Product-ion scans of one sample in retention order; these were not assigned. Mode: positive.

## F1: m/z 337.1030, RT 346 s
[
107.0850 6
110.1053 14
137.0944 11
264.2401 17
267.0102 10
279.2144 19
282.2474 12
282.2788 11
294.9597 9
300.2643 27
319.2756 9
324.6654 11
335.3255 7
337.1044 100
]

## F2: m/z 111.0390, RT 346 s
[
87.0038 60
91.0551 74
96.0052 100
97.0286 66
98.9492 58
98.9868 82
99.0857 77
]

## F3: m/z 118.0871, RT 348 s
[
100.0478 23
118.0869 100
]

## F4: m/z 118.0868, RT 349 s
[
112.5321 16
118.0868 100
]

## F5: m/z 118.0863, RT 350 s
[
100.0279 11
118.0865 100
]

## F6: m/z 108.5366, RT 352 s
[
90.9432 24
96.4811 5
98.5127 100
]

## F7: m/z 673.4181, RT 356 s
[
107.0871 35
123.1190 32
145.0508 30
147.0135 34
159.1041 31
176.0999 34
221.1070 36
221.2253 42
233.1286 29
239.2418 36
242.1192 31
245.0699 31
250.1625 30
257.1563 30
257.2424 37
267.1728 35
267.2280 34
276.0148 32
281.1511 32
313.2767 43
316.2883 32
318.3067 32
331.2102 29
331.2857 100
332.2912 68
342.2338 38
370.2263 42
378.2020 30
406.2251 31
449.2669 40
449.3048 59
483.3242 35
637.9262 29
642.5136 41
671.0935 29
671.4397 43
]

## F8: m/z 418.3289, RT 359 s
[
117.9977 28
126.0532 68
151.1042 43
171.1417 34
224.8892 17
229.0882 34
239.2697 25
291.2639 36
296.2923 100
296.3239 12
298.1473 22
318.1226 31
318.2777 76
319.2894 36
320.2785 47
336.2877 36
341.2639 49
355.1369 29
359.2660 32
363.3296 81
366.7959 24
368.1487 34
375.6628 35
381.0880 15
416.0161 24
418.3305 41
]

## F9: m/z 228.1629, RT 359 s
[
97.1071 41
137.8405 18
137.8825 12
149.0598 100
153.1259 42
163.9449 40
191.1785 57
210.1582 27
213.0877 58
]

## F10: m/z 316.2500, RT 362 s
[
121.0992 92
149.0597 55
235.2093 90
247.0812 59
254.2762 65
256.2644 69
263.8750 51
276.8576 82
294.1136 37
294.1545 90
296.2825 37
298.3067 45
298.3529 100
299.2326 58
309.0331 58
314.3150 52
]

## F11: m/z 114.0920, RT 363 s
[
97.0638 41
114.0905 100
]

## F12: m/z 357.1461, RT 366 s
[
105.0316 54
113.1360 45
123.1180 46
135.0838 53
163.0784 100
195.1420 25
217.0289 38
295.1749 31
296.3081 62
297.2894 45
333.3010 42
339.2064 46
355.2827 18
]

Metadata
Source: Homo sapiens
MS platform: maXis
Method: C18 positive ESI, maXis Q-TOF
Material: skin swab, Foot
Clinical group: healthy
Treatment: common beauty products applied
Time: week 5.5
Data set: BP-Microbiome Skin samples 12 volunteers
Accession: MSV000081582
